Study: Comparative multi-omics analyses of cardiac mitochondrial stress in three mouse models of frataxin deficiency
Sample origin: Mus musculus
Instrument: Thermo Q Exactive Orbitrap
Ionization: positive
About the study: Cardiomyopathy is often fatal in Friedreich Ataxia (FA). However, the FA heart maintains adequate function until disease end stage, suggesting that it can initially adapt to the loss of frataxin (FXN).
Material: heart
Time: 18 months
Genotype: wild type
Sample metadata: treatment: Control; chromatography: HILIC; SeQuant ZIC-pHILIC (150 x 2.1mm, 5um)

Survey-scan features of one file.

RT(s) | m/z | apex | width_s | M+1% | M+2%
111 | 751.510 | 2.8e4 | 9 | - | -
112 | 354.284 | 1.0e5 | 18 | 19 | -
112 | 392.253 | 7.1e4 | 12 | - | -
113 | 432.237 | 6.9e4 | 13 | 32 | -
113 | 415.210 | 5.5e4 | 10 | 35 | -
113 | 319.186 | 3.4e4 | 9 | - | -
113 | 505.410 | 3.4e4 | 12 | - | -
113 | 366.284 | 2.6e4 | 9 | - | -
115 | 445.232 | 4.8e4 | 9 | - | -
116 | 243.182 | 4.2e5 | 12 | 25 | -
116 | 170.129 | 4.0e4 | 24 | - | -
116 | 442.337 | 3.6e4 | 10 | - | -
116 | 473.264 | 2.6e4 | 9 | - | -
117 | 308.242 | 1.5e5 | 9 | - | -
117 | 291.216 | 1.3e5 | 10 | - | -
117 | 195.138 | 8.0e4 | 10 | - | -
117 | 288.180 | 4.3e4 | 6 | - | -
117 | 621.392 | 4.0e4 | 10 | 41 | -
117 | 181.122 | 3.4e4 | 9 | - | -
117 | 113.059 | 3.1e4 | 10 | - | -
117 | 599.881 | 2.9e4 | 8 | - | -
117 | 289.237 | 2.9e4 | 5 | - | -
117 | 293.195 | 2.9e4 | 6 | - | -
117 | 643.379 | 2.7e4 | 8 | - | -
119 | 205.143 | 2.2e5 | 9 | - | -
119 | 404.206 | 1.6e5 | 12 | 26 | -
119 | 222.169 | 1.3e5 | 9 | - | -
119 | 387.179 | 1.3e5 | 13 | - | -
119 | 533.340 | 9.6e4 | 11 | 44 | -
119 | 123.080 | 5.1e4 | 9 | - | -
119 | 230.174 | 4.9e4 | 5 | - | -
119 | 206.077 | 4.9e4 | 56 | - | -
119 | 467.802 | 4.1e4 | 6 | - | -
119 | 577.868 | 3.7e4 | 9 | - | -
119 | 87.044 | 3.2e4 | 6 | - | -
120 | 233.174 | 2.0e5 | 6 | - | -
120 | 306.263 | 1.8e5 | 12 | - | -
120 | 310.235 | 1.2e5 | 5 | - | -
120 | 443.272 | 9.0e4 | 16 | - | -
120 | 250.200 | 8.9e4 | 5 | - | -
